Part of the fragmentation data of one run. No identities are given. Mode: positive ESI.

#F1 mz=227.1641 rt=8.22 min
# below 5%
227.176
# 5-30%
226.077, 227.105, 227.140
# above 30% of base peak
227.084

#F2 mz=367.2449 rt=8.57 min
# below 5%
307.172, 215.105, 257.154, 275.125, 335.159, 229.122, 149.096, 201.091, 243.102, 161.096, 349.174, 279.137, 303.122, 187.111, 307.131, 321.180, 293.149, 325.177, 151.075, 239.142, 331.154, 325.141, 175.111, 211.112, 349.212, 349.064, 247.131
# above 30% of base peak
367.244

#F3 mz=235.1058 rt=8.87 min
# below 5%
152.042
# 5-30%
111.053
# above 30% of base peak
235.106, 151.039

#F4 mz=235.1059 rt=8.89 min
# 5-30%
111.053
# above 30% of base peak
235.106, 151.039

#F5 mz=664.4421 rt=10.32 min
# 5-30%
372.182, 209.117, 114.844, 82.951, 58.003, 246.024, 394.178, 187.010, 483.659, 397.897, 134.009, 170.145, 51.955, 362.033, 118.900, 412.903, 85.926, 251.127, 620.176, 296.993, 297.180, 80.093, 343.910
# above 30% of base peak
237.111, 293.174, 371.178

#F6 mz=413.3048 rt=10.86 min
# 5-30%
219.174, 299.199, 189.127, 225.127, 281.189, 357.240, 163.111, 243.138, 337.251, 283.169, 353.244, 223.111, 340.238, 109.101, 353.283, 219.137, 381.205, 123.080, 145.101, 357.204, 259.168, 311.199, 57.070, 327.232
# above 30% of base peak
339.231, 355.262, 395.293, 149.095

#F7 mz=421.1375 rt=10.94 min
# 5-30%
349.042, 337.079, 365.073
# above 30% of base peak
364.066

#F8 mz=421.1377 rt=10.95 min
# below 5%
409.000
# 5-30%
349.042, 337.078, 365.073, 407.995
# above 30% of base peak
364.065

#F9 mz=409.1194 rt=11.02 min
# below 5%
377.171
# 5-30%
325.061, 351.040
# above 30% of base peak
352.048, 353.056

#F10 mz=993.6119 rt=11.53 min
# below 5%
645.704, 74.997, 346.685, 83.034, 516.324, 151.828
# 5-30%
481.272, 535.319, 681.368, 313.236, 957.553, 228.745, 352.911, 806.305, 307.358, 839.939, 881.468, 384.262
# above 30% of base peak
993.609

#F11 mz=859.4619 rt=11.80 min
# 5-30%
270.985, 329.027, 321.177, 301.210
# above 30% of base peak
583.249, 859.456, 603.218

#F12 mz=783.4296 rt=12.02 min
# below 5%
329.026
# 5-30%
556.222, 270.985, 273.179
# above 30% of base peak
555.218, 783.425

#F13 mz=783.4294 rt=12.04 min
# 5-30%
556.222, 270.985, 273.179, 329.026
# above 30% of base peak
555.218, 783.425

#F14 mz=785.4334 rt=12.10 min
# below 5%
274.181, 272.980
# 5-30%
555.220, 273.179, 270.983, 559.423
# above 30% of base peak
557.219, 785.429, 556.222

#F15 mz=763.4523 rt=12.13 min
# below 5%
307.224
# 5-30%
326.236, 327.240, 285.242, 553.245, 286.245, 230.992, 232.989, 249.003, 149.020
# above 30% of base peak
535.431, 537.436, 325.233, 536.434

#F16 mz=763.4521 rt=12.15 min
# below 5%
230.994
# 5-30%
326.237, 327.239, 285.241, 307.225, 249.003, 232.991
# above 30% of base peak
537.437, 535.430, 325.233, 536.433

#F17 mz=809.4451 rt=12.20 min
# below 5%
556.218, 582.232
# 5-30%
270.985, 329.026, 299.194, 273.178
# above 30% of base peak
555.218, 809.440, 581.234

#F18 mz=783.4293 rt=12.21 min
# 5-30%
556.222, 270.985, 273.179, 557.220, 329.026
# above 30% of base peak
555.219, 783.426

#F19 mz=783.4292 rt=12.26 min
# 5-30%
556.221, 270.984, 273.179, 557.219, 329.026
# above 30% of base peak
555.218, 783.425

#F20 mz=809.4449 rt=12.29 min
# 5-30%
556.222, 270.985, 582.237, 329.027, 299.195, 273.179
# above 30% of base peak
555.218, 809.441, 581.234

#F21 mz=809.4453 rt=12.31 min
# below 5%
288.995
# 5-30%
556.222, 270.985, 582.238, 299.194, 329.026, 273.179
# above 30% of base peak
555.218, 809.441, 581.234

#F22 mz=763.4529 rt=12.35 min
# below 5%
656.884, 149.020, 307.223, 230.992, 232.991
# 5-30%
326.237, 327.239, 285.241, 553.246
# above 30% of base peak
537.437, 535.431, 325.233, 536.434

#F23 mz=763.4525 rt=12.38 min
# below 5%
230.992, 149.022, 287.247
# 5-30%
327.239, 285.241, 553.247, 195.003, 232.990, 249.004, 198.974
# above 30% of base peak
537.437, 535.430, 325.234, 536.434, 326.237

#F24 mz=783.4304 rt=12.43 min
# 5-30%
556.222, 270.985, 273.179, 329.027
# above 30% of base peak
555.219, 783.427

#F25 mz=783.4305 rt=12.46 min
# below 5%
329.027
# 5-30%
556.222, 270.985, 273.179
# above 30% of base peak
555.219, 783.427

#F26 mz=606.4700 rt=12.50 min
# below 5%
235.005, 521.743, 429.075, 214.229, 344.664, 458.092, 158.888, 181.933, 141.940, 477.826, 479.511, 573.663, 228.996, 73.928, 521.670, 403.489, 142.138, 479.769, 243.177
# 5-30%
334.236
# above 30% of base peak
606.476, 348.250

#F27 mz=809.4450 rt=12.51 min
# below 5%
556.218
# 5-30%
270.985, 329.027, 299.194, 273.177
# above 30% of base peak
555.219, 809.441, 581.235

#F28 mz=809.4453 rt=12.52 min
# 5-30%
270.984, 329.026, 273.180, 299.194
# above 30% of base peak
555.219, 809.442, 581.234

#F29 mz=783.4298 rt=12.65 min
# below 5%
329.027
# 5-30%
556.222, 270.985, 273.179
# above 30% of base peak
555.219, 783.426

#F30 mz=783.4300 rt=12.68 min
# 5-30%
556.222, 270.985, 273.179
# above 30% of base peak
555.218, 783.426

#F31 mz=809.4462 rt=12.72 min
# below 5%
288.995
# 5-30%
270.985, 556.222, 299.195, 582.236, 329.026, 273.180
# above 30% of base peak
555.218, 581.234, 809.442

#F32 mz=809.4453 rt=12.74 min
# 5-30%
270.984, 556.221, 582.236, 299.195, 273.179, 329.026
# above 30% of base peak
555.218, 809.441, 581.234

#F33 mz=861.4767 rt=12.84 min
# 5-30%
270.983, 323.193, 329.027, 301.211
# above 30% of base peak
583.249, 861.471, 605.233

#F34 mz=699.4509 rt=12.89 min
# above 30% of base peak
699.448

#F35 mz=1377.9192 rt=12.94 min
# 5-30%
277.723, 148.864, 1095.883, 698.569, 523.022, 933.068, 67.974, 200.210, 135.078, 180.178
# above 30% of base peak
700.452, 701.452, 699.448

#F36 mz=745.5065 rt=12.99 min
# 5-30%
489.354, 195.098, 537.306, 467.366
# above 30% of base peak
69.044

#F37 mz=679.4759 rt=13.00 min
# below 5%
257.265
# 5-30%
398.154, 609.386, 467.231, 537.301, 71.085, 487.740
# above 30% of base peak
539.316, 538.312, 469.238, 468.235

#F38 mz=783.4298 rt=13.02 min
# below 5%
329.024
# 5-30%
270.985, 273.179, 285.241
# above 30% of base peak
555.218, 783.424

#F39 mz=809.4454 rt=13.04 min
# below 5%
288.994
# 5-30%
270.984, 299.195, 329.026, 273.178
# above 30% of base peak
555.217, 809.440, 581.233

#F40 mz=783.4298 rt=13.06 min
# below 5%
329.026
# 5-30%
270.984, 273.180
# above 30% of base peak
555.218, 783.425

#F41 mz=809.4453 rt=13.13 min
# 5-30%
270.984, 299.193, 329.024, 273.180
# above 30% of base peak
555.218, 581.234, 809.440

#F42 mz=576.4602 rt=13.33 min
# below 5%
183.924, 140.146, 144.079, 514.386, 232.223, 337.774, 313.704, 294.776, 103.867
# 5-30%
348.250, 334.235
# above 30% of base peak
576.464

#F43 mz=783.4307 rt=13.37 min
# 5-30%
270.985, 273.179, 329.025
# above 30% of base peak
555.218, 783.425

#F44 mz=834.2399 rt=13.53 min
# 5-30%
361.026, 240.096, 91.057, 360.029, 285.008, 149.044, 221.084, 241.091, 344.974, 373.079, 303.020, 346.972, 417.032, 268.979, 420.991, 375.079, 227.040, 281.051
# above 30% of base peak
299.061, 239.094, 355.069, 167.055, 357.067, 356.069, 301.059, 359.028, 300.061, 225.042

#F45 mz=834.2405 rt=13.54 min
# 5-30%
91.057, 149.044, 360.027, 240.095, 285.008, 241.092, 373.080, 221.084, 303.019, 417.032, 344.976, 346.972, 227.041, 420.994, 375.077, 415.034, 286.010
# above 30% of base peak
299.061, 355.069, 239.094, 167.055, 357.067, 356.069, 359.027, 301.059, 300.061, 225.042, 361.026

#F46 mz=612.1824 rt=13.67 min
# 5-30%
167.055, 241.091, 285.008, 420.991, 287.008, 375.077, 240.095, 300.061, 303.019, 286.009, 149.044, 373.078, 114.073, 221.083, 305.018, 346.973, 169.051, 417.035, 268.977, 374.080, 270.975
# above 30% of base peak
357.067, 355.068, 239.094, 91.057, 356.069, 299.060, 301.058

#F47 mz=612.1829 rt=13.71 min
# 5-30%
167.055, 241.091, 285.008, 420.992, 375.077, 300.061, 240.095, 287.008, 303.019, 305.018, 114.073, 149.044, 221.084, 417.033, 373.077, 268.978, 286.007, 169.051, 270.974, 288.986, 419.992
# above 30% of base peak
357.067, 355.068, 239.094, 91.057, 356.069, 299.061, 301.058

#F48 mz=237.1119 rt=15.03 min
# below 5%
159.080, 191.142, 179.068, 111.043, 205.121, 107.085, 181.120, 181.084, 173.096, 163.038
# 5-30%
191.106, 177.090, 219.100, 181.048, 149.096, 153.054, 195.101, 177.127, 163.111, 219.136, 135.079, 163.074, 177.054, 159.115, 111.079, 205.085
# above 30% of base peak
237.109, 209.116

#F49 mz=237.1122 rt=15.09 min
# below 5%
135.080, 159.080, 135.116, 209.079, 173.095, 185.026, 145.101
# 5-30%
177.090, 181.049, 219.100, 149.095, 153.054, 163.111, 219.136, 195.100, 111.044, 205.086, 163.074, 177.054, 111.080, 177.127, 213.922, 131.085, 191.142, 163.039
# above 30% of base peak
237.109, 209.116, 191.106

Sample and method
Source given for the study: environmental samples
Mass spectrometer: LTQ Orbitrap Elite
Run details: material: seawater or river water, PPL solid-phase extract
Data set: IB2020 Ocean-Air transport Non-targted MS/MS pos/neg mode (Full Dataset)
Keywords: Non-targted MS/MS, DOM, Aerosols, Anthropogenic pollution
